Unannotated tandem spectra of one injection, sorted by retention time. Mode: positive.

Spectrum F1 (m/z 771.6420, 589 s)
771.6458 | 999
515.4058 | 74
467.4045 | 30
630.5348 | 12

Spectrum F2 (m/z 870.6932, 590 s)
853.7209 | 999
575.5017 | 785
573.4821 | 589
548.4760 | 574
549.4800 | 521
572.4766 | 459
842.7239 | 448
597.4824 | 395
577.5118 | 381
601.5147 | 313
576.5068 | 303
571.4690 | 293
547.4741 | 248
596.4764 | 244
569.4577 | 232
599.4985 | 232
574.4911 | 211
625.5110 | 193
603.5257 | 163
600.5065 | 140
598.4922 | 132
545.4581 | 124

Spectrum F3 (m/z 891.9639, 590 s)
870.7479 | 999
573.4832 | 260
548.4764 | 249
853.7211 | 226
549.4781 | 213
572.4746 | 206
597.4815 | 153
576.5095 | 142
577.5096 | 142
575.4985 | 140
601.5158 | 135
571.4689 | 102
574.4935 | 94
596.4822 | 92
599.4963 | 88
547.4705 | 79
603.5296 | 76
600.5076 | 59
602.5233 | 56
625.5109 | 55
624.5138 | 45
598.4934 | 43

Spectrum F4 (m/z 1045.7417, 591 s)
968.7722 | 999
623.5023 | 391
647.5018 | 355
1045.7389 | 163
195.0356 | 141
649.5197 | 106
951.7490 | 89
671.5017 | 88
337.2755 | 55
669.4855 | 25
339.2888 | 23

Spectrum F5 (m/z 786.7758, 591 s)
519.4414 | 999
786.7680 | 431
184.0734 | 427
264.2683 | 75
502.4999 | 37
530.5259 | 29

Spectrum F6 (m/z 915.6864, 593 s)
915.6893 | 999
906.7587 | 910
561.4883 | 268
900.7125 | 258
609.4865 | 106
601.5204 | 103
889.7291 | 74
647.5038 | 73
599.5068 | 69
587.5025 | 50
607.4717 | 36
585.4953 | 33
621.4910 | 31
573.4932 | 24

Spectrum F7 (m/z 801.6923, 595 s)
784.5826 | 999
801.6976 | 474
623.5034 | 457
184.0728 | 314
599.5049 | 194
647.5000 | 121
523.4740 | 87
783.6873 | 76
545.4573 | 67
573.4941 | 57
261.2251 | 44
619.5246 | 44
783.5679 | 44
647.5602 | 23
647.6978 | 22
784.7108 | 21
317.2454 | 21

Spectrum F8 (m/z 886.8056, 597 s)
875.7101 | 999
869.7246 | 84
59.0632 | 81
605.5092 | 80
599.5005 | 76
575.5014 | 52
613.4830 | 41
600.5039 | 31
563.4963 | 24
606.5202 | 22

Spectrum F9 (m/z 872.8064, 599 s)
575.4976 | 999
855.7377 | 714
599.4981 | 671
574.4926 | 634
573.4875 | 504
577.5111 | 437
576.5078 | 429
598.4929 | 413
601.5128 | 320
597.4899 | 245
600.5090 | 229
837.7285 | 96
572.4765 | 94
603.5289 | 92
602.5249 | 75
571.4737 | 60
870.0016 | 52
261.2225 | 45
854.7341 | 44
263.2370 | 42
262.2256 | 31
337.2752 | 28

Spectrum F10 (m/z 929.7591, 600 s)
911.7808 | 999
929.7594 | 437
908.7657 | 360
901.7292 | 267
891.7478 | 49
575.5019 | 44
587.5031 | 39
611.5091 | 37
635.5072 | 25
649.5234 | 23
599.4976 | 23

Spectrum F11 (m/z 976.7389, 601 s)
976.7461 | 999
937.7995 | 913
961.7971 | 458
901.7271 | 35

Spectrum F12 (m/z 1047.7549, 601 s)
976.7499 | 999
937.7950 | 429
961.7965 | 184
195.0350 | 103
961.7106 | 21

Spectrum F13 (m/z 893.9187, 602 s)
879.7466 | 999
599.5043 | 128
597.4893 | 74
861.7360 | 43
601.5233 | 32
543.4755 | 25

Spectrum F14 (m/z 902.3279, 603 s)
600.5073 | 999
599.5035 | 648
602.5219 | 295
598.4916 | 256
601.5183 | 186
621.4872 | 161
597.4877 | 143
880.7521 | 138
263.2363 | 51
623.5021 | 40
337.2749 | 36
619.4717 | 35
576.5070 | 35
622.4891 | 35
898.8750 | 35
862.7458 | 34
624.5040 | 30
604.5323 | 28

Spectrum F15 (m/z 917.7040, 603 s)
917.7046 | 999
901.7285 | 685
902.7312 | 332
621.4876 | 30

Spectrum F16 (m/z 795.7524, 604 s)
522.4612 | 999
550.4918 | 740
524.4761 | 549
521.4567 | 514
496.4449 | 340
549.4893 | 320
578.5226 | 320
523.4733 | 311
495.4410 | 310
552.5067 | 233
577.5200 | 122
551.5052 | 115
606.5546 | 104
494.4302 | 100
493.4250 | 60
778.7045 | 37
605.5529 | 37
793.2042 | 24

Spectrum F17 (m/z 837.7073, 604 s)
795.7296 | 999
522.4622 | 520
550.4908 | 441
837.6962 | 408
524.4763 | 295
521.4577 | 262
496.4464 | 176
578.5231 | 176
549.4891 | 157
523.4720 | 143
552.5082 | 108
495.4390 | 92
577.5195 | 52
551.5073 | 51
494.4318 | 45
795.6470 | 30
793.2244 | 28
606.5542 | 25
493.4238 | 23

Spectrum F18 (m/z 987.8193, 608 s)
977.7552 | 999
963.8118 | 732
946.7906 | 408
878.7373 | 176
601.5225 | 133
987.8248 | 105
625.5201 | 66
963.6981 | 57
575.5029 | 46
599.5042 | 42
929.7670 | 33
647.5021 | 30
649.5189 | 29
934.7856 | 28
927.7446 | 25
927.7045 | 24
673.5177 | 20

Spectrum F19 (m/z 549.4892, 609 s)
429.3730 | 999
549.4866 | 965
165.0906 | 147
205.1226 | 45
163.1116 | 36
191.1047 | 36
177.0885 | 26
401.3421 | 25
219.1382 | 24
428.0435 | 23

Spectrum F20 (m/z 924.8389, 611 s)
913.7999 | 999
907.7703 | 370
603.5267 | 357
602.5231 | 324
627.5337 | 307
601.5205 | 191
625.5145 | 166
599.5051 | 149
604.5377 | 116
624.5074 | 104
626.5231 | 97
605.5410 | 95
910.7868 | 78
577.5106 | 73
576.5068 | 71
651.5251 | 49
623.5020 | 45
650.5268 | 35
339.2881 | 29
575.5010 | 28
340.2931 | 26
889.7516 | 26

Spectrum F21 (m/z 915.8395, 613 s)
877.7255 | 999
893.7079 | 884
59.0631 | 121
893.8475 | 68
898.7606 | 25
597.4810 | 25

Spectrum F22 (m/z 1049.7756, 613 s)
915.7440 | 999
195.0350 | 958
1049.7700 | 597
915.8032 | 580
893.7071 | 230
877.7290 | 190

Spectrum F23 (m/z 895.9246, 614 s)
881.7635 | 999
599.5071 | 154
863.7543 | 47
601.5192 | 44
603.5367 | 36
597.4897 | 26
525.4680 | 21

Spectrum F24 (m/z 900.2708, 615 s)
602.5200 | 999
600.5046 | 946
601.5167 | 843
882.7620 | 691
599.5016 | 642
604.5363 | 325
603.5366 | 192
598.4913 | 183
626.5223 | 133
864.7543 | 117
576.5070 | 111
597.4882 | 90
263.2374 | 62
575.5039 | 59
625.5189 | 57
896.9429 | 47
881.7623 | 45
339.2898 | 40
337.2743 | 38
261.2214 | 35
264.2405 | 30
265.2524 | 28

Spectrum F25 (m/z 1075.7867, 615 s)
979.7718 | 999
939.8159 | 312
195.0353 | 136
1075.7878 | 57
979.6956 | 21

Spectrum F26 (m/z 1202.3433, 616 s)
979.7684 | 999
1202.3361 | 366
939.8200 | 244
195.0351 | 102
1075.8035 | 54
429.0901 | 51
355.0706 | 31

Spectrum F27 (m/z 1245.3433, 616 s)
979.7698 | 999
1202.3359 | 661
939.8130 | 261
429.0870 | 113
1075.7863 | 88
355.0698 | 73
1245.3582 | 73
503.1033 | 61
195.0354 | 42
299.0604 | 41
939.8638 | 38
239.0970 | 31
1185.3069 | 28
1075.8281 | 27
1245.3284 | 26
359.0280 | 22
369.1255 | 21
221.0800 | 21

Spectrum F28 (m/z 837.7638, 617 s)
523.4728 | 999
551.5040 | 547
796.7446 | 426
837.7573 | 327
495.4467 | 35
579.5370 | 32
239.2382 | 29

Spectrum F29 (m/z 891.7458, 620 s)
889.7971 | 999
601.5150 | 166
575.5009 | 147
577.5179 | 111
59.0629 | 62

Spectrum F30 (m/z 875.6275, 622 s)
575.5024 | 999
601.5182 | 976
602.5220 | 963
576.5058 | 902
577.5172 | 879
578.5209 | 829
858.7650 | 347
604.5374 | 149
603.5378 | 97
574.4925 | 89
263.2374 | 79
840.7556 | 64
573.4891 | 59
873.0212 | 54
313.2745 | 42
265.2530 | 42
857.7606 | 41
264.2404 | 35
853.7308 | 31
339.2902 | 30
239.2372 | 29
245.2265 | 26

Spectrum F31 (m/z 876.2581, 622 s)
576.5062 | 999
602.5220 | 968
578.5211 | 906
575.5030 | 716
601.5187 | 701
577.5176 | 667
858.7657 | 252
604.5369 | 120
574.4930 | 71
603.5385 | 64
263.2373 | 55
840.7556 | 47
573.4894 | 37
873.0262 | 34
265.2532 | 33
313.2746 | 27
264.2409 | 26
239.2372 | 24

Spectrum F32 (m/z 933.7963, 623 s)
915.8165 | 999
933.7894 | 502
601.5191 | 208
603.5347 | 136

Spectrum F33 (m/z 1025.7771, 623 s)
955.7764 | 999
941.8321 | 353
906.7664 | 216
195.0354 | 129
991.8514 | 99
991.7341 | 77
1025.7762 | 66

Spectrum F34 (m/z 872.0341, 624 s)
857.7616 | 999
601.5190 | 247
836.7711 | 129
577.5203 | 122
563.5024 | 90
839.7493 | 74
537.4855 | 67
575.5058 | 42
545.4968 | 40
551.5016 | 30
573.4876 | 28
579.5292 | 23

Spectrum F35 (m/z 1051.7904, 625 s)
942.8338 | 999
195.0352 | 196
1051.7905 | 111

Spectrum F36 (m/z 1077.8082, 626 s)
195.0353 | 999
1077.8042 | 517
942.8291 | 456
1051.7887 | 117

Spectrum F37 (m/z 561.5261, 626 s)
561.5197 | 999
537.4893 | 880
263.2411 | 66
57.0724 | 49
71.0880 | 36
57.0360 | 32
559.6860 | 31
161.1384 | 25
239.2379 | 20
69.0723 | 20
175.1454 | 19
319.2779 | 19
537.9284 | 18
299.2560 | 18
85.1010 | 18

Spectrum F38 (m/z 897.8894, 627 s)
589.5200 | 999
591.5361 | 881
601.5206 | 821
603.5354 | 247
615.5355 | 170
575.5062 | 165
587.5014 | 59
265.2514 | 43
600.5081 | 39
617.5538 | 33
263.2377 | 33
629.5534 | 31
871.7813 | 31
339.2888 | 25
577.5245 | 24
599.5019 | 22
573.4883 | 20

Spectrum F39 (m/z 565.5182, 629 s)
565.5189 | 999
371.0544 | 563
195.0362 | 174
329.0091 | 85
310.9963 | 27
268.9491 | 25
353.0427 | 21
253.2497 | 16
239.2361 | 14

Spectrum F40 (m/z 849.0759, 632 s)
829.7231 | 999
575.5029 | 822
653.5457 | 444
551.5024 | 434
587.5342 | 168
615.5313 | 144
632.6340 | 66
577.5192 | 64
632.5810 | 42
549.4775 | 32
547.4699 | 32
573.4928 | 31
603.5471 | 25
846.0715 | 22
551.4564 | 21
441.9928 | 20

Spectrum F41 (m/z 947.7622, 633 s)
924.7758 | 999
919.8280 | 405
603.5323 | 338
919.7742 | 330
947.7537 | 153
579.5341 | 144
651.5363 | 60
623.5010 | 57
605.5517 | 37
907.7821 | 28
601.5200 | 25
577.5170 | 24
625.5239 | 20

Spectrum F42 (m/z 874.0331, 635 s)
859.7767 | 999
855.7438 | 860
577.5190 | 334
603.5355 | 227
579.5371 | 176
575.5040 | 158
576.5106 | 70
599.4963 | 49
600.5098 | 35
841.7668 | 33
562.5258 | 25
842.7651 | 20

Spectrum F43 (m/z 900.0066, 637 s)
591.5370 | 999
603.5361 | 625
617.5511 | 320
602.5233 | 243
593.5509 | 234
890.8206 | 198
575.5045 | 184
589.5193 | 159
577.5211 | 150
600.5077 | 149
601.5203 | 115
882.7645 | 109
599.5061 | 65
605.5502 | 44
265.2524 | 32
563.5040 | 32
631.5686 | 24
619.5684 | 21

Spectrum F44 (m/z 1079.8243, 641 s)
1004.8657 | 999
1079.8083 | 502
195.0355 | 448
969.8599 | 178
987.8381 | 91
659.5998 | 89
921.7900 | 76
685.6147 | 71
683.5963 | 63
657.5804 | 39
922.7894 | 35
707.5973 | 34
655.5677 | 33
703.5641 | 30
705.5835 | 22

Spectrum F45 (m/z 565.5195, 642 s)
563.5402 | 999
371.0545 | 408
537.5243 | 115
195.0353 | 102
329.0065 | 53

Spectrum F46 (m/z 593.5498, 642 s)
593.5508 | 999
563.5396 | 316
565.5277 | 275
371.0554 | 191
195.0355 | 71
537.5255 | 32
329.0079 | 32
310.9971 | 15
565.0754 | 14
268.9499 | 10
353.0446 | 8
561.7679 | 7
591.6874 | 7

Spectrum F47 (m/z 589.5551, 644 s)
589.5546 | 999
587.5405 | 882
561.5240 | 336
429.3728 | 179
369.3514 | 32
395.0786 | 26
307.2963 | 19

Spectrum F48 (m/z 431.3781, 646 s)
237.0833 | 999
195.0361 | 769
431.3815 | 110
116.9677 | 85

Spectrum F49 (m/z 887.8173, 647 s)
883.7766 | 999
887.8096 | 693
605.5521 | 152
603.5356 | 114
590.5590 | 37
607.5673 | 30
599.5044 | 26
589.5550 | 25
869.7985 | 23
870.7970 | 22
577.5198 | 22
627.5374 | 21

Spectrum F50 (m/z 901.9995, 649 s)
593.5519 | 999
619.5669 | 771
577.5198 | 696
591.5366 | 680
605.5522 | 640
602.5229 | 401
892.8366 | 394
604.5383 | 289
601.5192 | 196
603.5333 | 164
884.7804 | 114
600.5072 | 63
579.5352 | 61
565.5181 | 55
265.2544 | 34
599.5065 | 31

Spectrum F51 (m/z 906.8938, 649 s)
605.5416 | 999
604.5380 | 932
607.5574 | 713
606.5533 | 657
603.5355 | 375
608.5704 | 375
609.5727 | 359
633.5751 | 107
632.5707 | 73
577.5145 | 73
889.8176 | 73
901.8072 | 61
903.9738 | 45
576.5079 | 41
579.5270 | 39
578.5236 | 37
602.5254 | 26
631.5649 | 23
263.2374 | 21

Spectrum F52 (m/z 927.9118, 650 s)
925.7893 | 999
909.7880 | 487
910.7952 | 30
628.5366 | 24
630.5527 | 23
924.8128 | 22
627.5315 | 22
625.5170 | 21

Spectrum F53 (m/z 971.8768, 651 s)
971.8781 | 999
659.5999 | 210
657.5848 | 157
601.5210 | 125
629.5537 | 70
956.8647 | 64
59.0634 | 61
683.5977 | 38
939.8419 | 37
655.5681 | 31
603.5361 | 29
599.5047 | 27
575.5041 | 24
685.6159 | 22
631.5676 | 22
573.4888 | 19
605.5497 | 9
661.6174 | 6
968.7913 | 6
921.8223 | 6
627.5437 | 5

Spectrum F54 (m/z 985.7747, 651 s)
971.8781 | 999
687.6198 | 277
968.8657 | 249
688.6231 | 233
686.6150 | 177
601.5096 | 161
602.5151 | 109
600.5073 | 94
685.6092 | 87
603.5308 | 72
684.6000 | 31
599.5032 | 30
604.5325 | 28
967.8658 | 27
605.5529 | 25
982.7745 | 23
659.5994 | 20

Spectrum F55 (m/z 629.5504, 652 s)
619.5671 | 999
629.5514 | 810
563.5377 | 317

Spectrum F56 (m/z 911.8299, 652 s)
579.5358 | 999
866.8172 | 261
593.5483 | 74
565.5203 | 70
626.5238 | 60
625.5204 | 26
566.5593 | 21

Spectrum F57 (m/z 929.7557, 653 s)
619.5674 | 999
603.5359 | 719
617.5519 | 511
621.5836 | 364
918.8118 | 256
605.5521 | 226
645.5842 | 144
631.5667 | 120
591.5355 | 112
575.5045 | 112
265.2545 | 27
630.5526 | 26
589.5204 | 25

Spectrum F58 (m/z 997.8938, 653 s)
997.8942 | 999
685.6140 | 736
599.5040 | 404
982.8851 | 326
965.8572 | 188
683.5982 | 149
601.5206 | 54
59.0627 | 48
687.6275 | 44
681.5805 | 29
912.8077 | 22
947.8473 | 21
605.5535 | 21
897.7867 | 18
349.3477 | 15

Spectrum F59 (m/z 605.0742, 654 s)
591.5645 | 999
593.5521 | 819
217.0180 | 226
411.0459 | 182
369.3545 | 30
605.0696 | 22

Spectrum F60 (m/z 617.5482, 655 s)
617.5512 | 999
591.5630 | 330
593.5488 | 264
604.5375 | 99
217.0185 | 87
411.0485 | 84
605.5552 | 20
263.2384 | 11
587.0574 | 10
605.0731 | 10
615.6048 | 10
369.3495 | 9

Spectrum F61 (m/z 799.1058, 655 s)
411.0471 | 999
685.6138 | 845
617.5484 | 685
217.0180 | 545
605.0725 | 447
799.1065 | 172
591.5552 | 128
653.5566 | 125
593.5470 | 72
587.0600 | 64
617.1843 | 62
685.3184 | 36
393.0371 | 31
781.0824 | 30
604.5388 | 26

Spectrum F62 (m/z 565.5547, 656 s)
565.5548 | 999
371.0536 | 141
195.0361 | 45
329.0065 | 22
71.0878 | 13
57.0730 | 11
85.1022 | 9
268.9474 | 7
311.0008 | 7
563.7768 | 7
57.0370 | 6

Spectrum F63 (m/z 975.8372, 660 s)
975.8447 | 999
659.5981 | 203
661.6140 | 179
685.6133 | 162
575.5041 | 135
603.5365 | 120
631.5670 | 72
657.5815 | 71
958.8848 | 43
601.5193 | 25
577.5192 | 23
59.0628 | 19
941.8590 | 18
687.6248 | 17
629.5553 | 15
605.5518 | 12
972.7489 | 7
633.5757 | 7
695.5951 | 7
349.3510 | 6

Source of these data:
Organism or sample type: Rattus norvegicus
Preparation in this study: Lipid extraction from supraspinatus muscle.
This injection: time: 30 days after surgery; material: supraspinatus muscle; setting: right shoulder; health: rotator cuff tear
Data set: Metabolomics Workbench ST000666 - GNPS - Rat Rotator Cuff Lipidomics
Accession: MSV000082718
